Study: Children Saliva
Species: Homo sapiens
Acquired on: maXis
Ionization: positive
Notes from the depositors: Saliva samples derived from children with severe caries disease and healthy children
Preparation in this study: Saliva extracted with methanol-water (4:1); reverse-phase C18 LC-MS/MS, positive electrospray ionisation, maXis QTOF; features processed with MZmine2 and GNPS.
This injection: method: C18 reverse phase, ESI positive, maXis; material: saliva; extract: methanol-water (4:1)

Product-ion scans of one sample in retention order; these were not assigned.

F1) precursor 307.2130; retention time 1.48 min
above 20% of base peak at m/z 307.2129; 121.0104; 216.2650; 223.1178; 267.8954; 180.9796; 286.0664; 153.0043; 198.1383; 279.0887; 290.1894.
5-20% at m/z 187.0089; 201.8667; 289.2730; 238.9691; 240.1097; 289.2035; 171.0117; 277.1638; 260.2465; 128.0446.

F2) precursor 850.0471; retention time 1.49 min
above 20% of base peak at m/z 808.0046; 809.0173.
5-20% at m/z 563.9739; 412.9586; 747.6453; 675.9893; 561.9763; 112.0383; 409.9437; 318.9209; 811.8741; 256.9928.
below 5% at m/z 308.9590; 452.9943; 655.9658; 791.9705; 651.0233; 449.9624; 493.9743; 687.7045; 760.9579; 809.1279; 361.9121; 543.9477; 809.9955; 807.8332; 523.9485; 755.9323; 430.9465; 439.0085; 581.9864; 638.9613; 694.9954; 808.1376.

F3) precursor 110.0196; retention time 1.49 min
above 20% of base peak at m/z 110.0177; 96.0080; 87.0038.

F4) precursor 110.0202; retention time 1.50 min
above 20% of base peak at m/z 110.0215; 93.0037; 98.0165; 87.1079.

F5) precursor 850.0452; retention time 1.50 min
above 20% of base peak at m/z 808.0063; 850.0537; 675.9753; 809.0120.
5-20% at m/z 194.0036; 584.0066; 543.9761; 226.1133; 391.9373; 656.0053; 563.9716; 411.9352; 490.8169; 177.9861; 338.9223; 803.6088; 319.9436; 320.9183; 716.7460; 677.9767; 359.9408; 249.9295; 431.9401; 656.2698.
below 5% at m/z 471.9706; 809.9955; 360.9428; 451.9533; 678.9598; 368.9705; 810.4714; 766.1004; 808.1630.

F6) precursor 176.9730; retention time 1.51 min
above 20% of base peak at m/z 158.0033; 116.9763; 158.9594.
5-20% at m/z 114.9706; 159.9684; 106.9911; 97.0085; 119.0481; 148.0186; 125.0040; 131.1243; 169.9811; 176.9737; 152.9990.
below 5% at m/z 117.9337; 135.9406; 153.9521.

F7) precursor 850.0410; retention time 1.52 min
above 20% of base peak at m/z 808.0028; 850.0499.
5-20% at m/z 809.0075; 563.9710; 688.9915; 224.9980; 175.9875; 299.9280; 676.9786; 348.9414; 627.8668; 616.7609; 347.3836; 552.0565; 544.9379; 245.9385; 228.9093.
below 5% at m/z 677.9783; 321.9367; 675.9935; 235.9783; 655.9609; 479.9964; 553.8972; 790.9932; 803.1921; 524.7599; 694.9830; 812.4867; 660.1094; 747.4568; 254.1012; 543.9497; 810.0172.

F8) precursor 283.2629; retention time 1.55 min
above 20% of base peak at m/z 283.2661; 109.1004; 123.1203; 85.1044; 170.9877; 115.0717; 171.0789.
5-20% at m/z 167.1748; 172.1051; 236.0055; 196.9158; 222.0561; 266.9342; 265.2534; 210.9616; 257.0521; 278.9397; 281.2376; 262.0053; 225.2584.

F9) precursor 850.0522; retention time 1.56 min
above 20% of base peak at m/z 807.9981.
5-20% at m/z 850.0456; 227.9295; 809.0040; 250.9092; 299.9301; 810.0173; 451.9478; 436.9342; 236.9593; 808.1882; 228.9131; 411.9489; 694.0214; 455.0245; 583.9905; 714.6489; 563.9552; 584.9567.
below 5% at m/z 271.9294; 676.9750; 689.9271; 387.0739; 388.9796; 765.9589; 586.9590; 655.9857; 807.8972; 623.8682; 695.9960; 807.8365; 611.6887; 762.3006; 648.9645; 675.9817; 568.9532.

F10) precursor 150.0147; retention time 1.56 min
above 20% of base peak at m/z 132.0043; 150.0161; 139.0120; 140.9554.
5-20% at m/z 122.0162; 112.9553; 113.9609; 105.9838.
below 5% at m/z 105.9685.

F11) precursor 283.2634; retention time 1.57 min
above 20% of base peak at m/z 111.0840; 109.1056; 219.0276; 141.1475; 213.1236; 155.1853; 163.1472; 225.2277; 229.0938; 239.1494; 183.1758; 249.2520; 121.1007; 261.2382; 261.9701.

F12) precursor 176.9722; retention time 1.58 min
above 20% of base peak at m/z 158.0024; 106.9935; 116.9748; 176.9695.
5-20% at m/z 158.1205; 128.9503; 158.9618; 135.9514; 169.9799; 117.0364; 121.0283; 159.0789; 114.0168; 164.9565; 148.9761.
below 5% at m/z 114.9725; 159.9650.

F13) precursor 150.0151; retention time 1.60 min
above 20% of base peak at m/z 150.0142; 132.0035; 105.9617; 87.0467.
5-20% at m/z 131.0727; 131.0496; 133.0905; 130.0114.

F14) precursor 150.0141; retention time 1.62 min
above 20% of base peak at m/z 132.0031; 150.0118; 91.0559; 137.0534; 128.0217.
5-20% at m/z 130.9671; 108.9853; 146.9815; 133.0073; 119.0835.

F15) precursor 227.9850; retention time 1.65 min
above 20% of base peak at m/z 186.9564; 163.9503; 163.9408; 145.9292; 204.9663; 145.1001; 210.0968.
5-20% at m/z 129.9769; 128.9484; 141.9629; 128.9854; 227.9831; 142.9684.
below 5% at m/z 115.9764.

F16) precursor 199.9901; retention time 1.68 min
above 20% of base peak at m/z 158.0028; 158.9608; 117.9337; 176.9735; 114.9714; 163.1483.
5-20% at m/z 115.9758; 181.1210.
below 5% at m/z 116.9729.

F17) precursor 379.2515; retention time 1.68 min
above 20% of base peak at m/z 379.2462; 211.9922; 337.7905; 194.0493; 246.0240; 175.0023; 293.1381; 361.2372; 200.8239; 209.0184; 209.0390; 314.2118; 193.0539; 375.1186.
5-20% at m/z 377.2010; 377.2739; 341.1984.
below 5% at m/z 295.1388.

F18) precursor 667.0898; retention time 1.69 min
above 20% of base peak at m/z 622.0302; 623.0347.
5-20% at m/z 393.9687; 447.1679; 329.9515; 274.9265; 351.9735; 479.2056; 395.9588; 285.9435; 309.9724; 416.9724; 466.8806; 413.9773; 229.9346; 622.1849; 334.9240; 558.0042; 571.9242; 602.0084; 636.7562; 373.9589; 477.9909; 588.0372.
below 5% at m/z 203.8808; 394.9752; 415.9818; 306.9100; 415.0273; 558.3469; 564.6938; 413.7670; 621.9109; 469.9588; 250.9105; 415.9648.

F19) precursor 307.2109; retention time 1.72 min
above 20% of base peak at m/z 307.2124; 185.0435; 223.1165; 137.0060; 267.9489; 121.0165; 237.8757; 291.0541; 239.1189; 305.2608; 171.1167.
5-20% at m/z 207.0959; 186.8353; 182.9889; 205.1037; 261.9462; 216.0038; 279.0849.
below 5% at m/z 257.0807.

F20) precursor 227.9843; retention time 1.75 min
above 20% of base peak at m/z 204.9653; 163.9417; 145.9297; 186.9563; 146.9708; 188.9492; 162.9927; 142.9619.
5-20% at m/z 174.9901; 128.9573; 205.9720; 209.1525; 181.9546; 186.9940; 141.9557; 205.0831; 187.9205; 118.8635; 114.9693; 181.0344.

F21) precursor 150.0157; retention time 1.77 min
above 20% of base peak at m/z 150.0125; 132.0030; 119.0863.
5-20% at m/z 88.0141; 112.9550; 132.0244; 131.0126; 121.9665.
below 5% at m/z 105.9588.

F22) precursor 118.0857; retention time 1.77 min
above 20% of base peak at m/z 118.0875.
5-20% at m/z 100.0744; 106.9924.

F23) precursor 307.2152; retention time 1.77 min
above 20% of base peak at m/z 307.2130; 223.1208; 292.9819; 305.1450; 269.0462; 264.9918; 225.1556; 137.0066; 283.8727; 288.9295; 267.9935; 289.8507; 289.2743.
5-20% at m/z 305.2495; 107.0714; 171.0134; 222.2265; 222.1896.

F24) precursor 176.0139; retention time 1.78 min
above 20% of base peak at m/z 158.0015; 176.0140; 106.9920; 158.9621.
5-20% at m/z 116.9776; 128.9509; 158.1229; 171.0286; 81.0713; 152.9968; 129.9780; 92.9008; 138.9641; 159.0990; 108.9594; 159.0087.
below 5% at m/z 135.9370; 132.0020; 170.9807.

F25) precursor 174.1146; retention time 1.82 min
above 20% of base peak at m/z 158.0042; 132.0004; 174.1115; 150.0173; 126.9728; 112.9722; 130.0057; 133.9302.

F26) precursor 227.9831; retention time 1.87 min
above 20% of base peak at m/z 186.9564; 204.9702; 163.9415; 117.9387; 187.0804; 182.9872; 189.0295; 139.1148; 223.0372; 187.0176; 114.9723; 181.9543.
5-20% at m/z 145.9301; 123.9818; 129.9571; 169.0345; 142.9627; 159.9917.
below 5% at m/z 187.2185.

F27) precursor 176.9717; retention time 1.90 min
above 20% of base peak at m/z 158.0018; 158.9597; 106.9910; 169.9778.
5-20% at m/z 176.9702; 116.9779; 131.9990; 114.9724; 125.0033; 168.0268; 170.9611; 175.0044; 113.9724; 158.0312; 150.0141; 129.9554; 96.9625; 165.1179; 130.9402; 158.1205; 112.9231; 126.9999; 148.9774.

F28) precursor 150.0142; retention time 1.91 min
above 20% of base peak at m/z 150.0140; 132.0056.
5-20% at m/z 119.0833; 105.9609; 90.9786; 122.0218; 133.1383.

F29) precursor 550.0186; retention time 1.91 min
above 20% of base peak at m/z 538.5060; 526.9953; 527.5057; 212.1337; 360.1636; 357.7097; 350.6979; 372.0924; 166.9399; 371.6896; 539.0052; 406.2079; 374.1595; 526.0292; 396.8289; 470.9878.
5-20% at m/z 291.9496; 442.7732; 474.9213; 115.9595; 341.9518; 526.9292; 279.1007; 297.9206; 244.1283; 309.8517; 523.4109; 537.0115; 382.8721; 165.9445; 473.2126; 316.8542; 483.2989; 241.9210; 161.1302; 297.1363.

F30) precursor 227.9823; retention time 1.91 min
above 20% of base peak at m/z 186.9610; 204.9653; 163.9390; 181.9557; 111.1307; 151.0764; 115.9636; 171.1163.
5-20% at m/z 187.9786; 202.9754; 128.9482; 118.9427; 169.9128; 182.9640; 157.0102; 209.9898; 146.9474.

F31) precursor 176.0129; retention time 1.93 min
above 20% of base peak at m/z 158.0035; 176.0149; 106.9934; 158.0284; 158.9587; 116.9805; 146.9637.
5-20% at m/z 133.9322; 140.9572; 128.9509; 158.9985; 158.1849.

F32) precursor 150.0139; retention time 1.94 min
above 20% of base peak at m/z 150.0133; 132.0041.
5-20% at m/z 131.9280.

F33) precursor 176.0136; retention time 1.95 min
above 20% of base peak at m/z 158.0036; 176.0097.
5-20% at m/z 158.1188; 130.0040; 116.9746; 158.9601; 125.0031; 157.9777; 158.0850; 134.9865; 113.0581; 159.0031; 101.0596; 135.9462; 87.0817.

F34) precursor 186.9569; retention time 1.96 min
above 20% of base peak at m/z 163.1132; 104.0629; 145.1058; 163.9384; 181.9492; 186.9539; 145.9303; 181.1363; 105.9361; 168.0995; 104.0937; 141.0824; 105.0685; 118.9733; 129.1075; 171.1346; 114.9682; 146.1028; 145.0827; 101.9397; 146.9746; 83.0844; 103.0148; 118.9416.
5-20% at m/z 127.0927; 143.9705.

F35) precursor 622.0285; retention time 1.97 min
above 20% of base peak at m/z 622.0303.
5-20% at m/z 540.0065; 558.0193; 477.9911; 227.9273.
below 5% at m/z 247.9318; 274.9336; 476.0074; 228.9070; 186.9588; 393.9807; 373.9729; 351.9583; 279.2428; 290.0006; 455.8907; 486.6617; 247.1146; 413.9746; 455.9758; 477.0321; 202.8786; 332.9645; 374.0066; 467.8008; 212.9197; 478.0770; 269.9445; 191.9479; 308.9352; 331.0057; 539.9600; 289.9417; 329.9590; 356.9651; 395.9548.

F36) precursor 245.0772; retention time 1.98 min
above 20% of base peak at m/z 204.0471; 187.0227.
5-20% at m/z 205.0536; 245.0736; 142.9729; 150.0033; 211.1295; 228.0486; 185.9888; 139.0801; 180.1420; 221.0507; 227.1209.
below 5% at m/z 205.9750; 104.0684; 206.0449; 222.0679; 164.9619.

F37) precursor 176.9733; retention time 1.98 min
above 20% of base peak at m/z 158.0023; 106.9927; 158.1160.
5-20% at m/z 158.9632; 114.9745; 159.9676; 146.9979; 150.0148; 146.9862; 149.0457; 117.9359; 125.0035; 146.9566; 116.9720; 147.0149.

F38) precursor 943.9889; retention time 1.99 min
above 20% of base peak at m/z 943.9899; 826.5802.
5-20% at m/z 622.0387; 577.1170; 310.6687; 366.8580; 717.7745; 462.8661; 526.7696.

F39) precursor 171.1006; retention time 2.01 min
above 20% of base peak at m/z 171.0997; 130.0053; 83.0536; 156.0469.
5-20% at m/z 151.9483; 129.9302; 113.0638; 97.1024; 118.9088; 153.0955.

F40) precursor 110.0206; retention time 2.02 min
above 20% of base peak at m/z 87.0026; 99.0220; 110.0216.
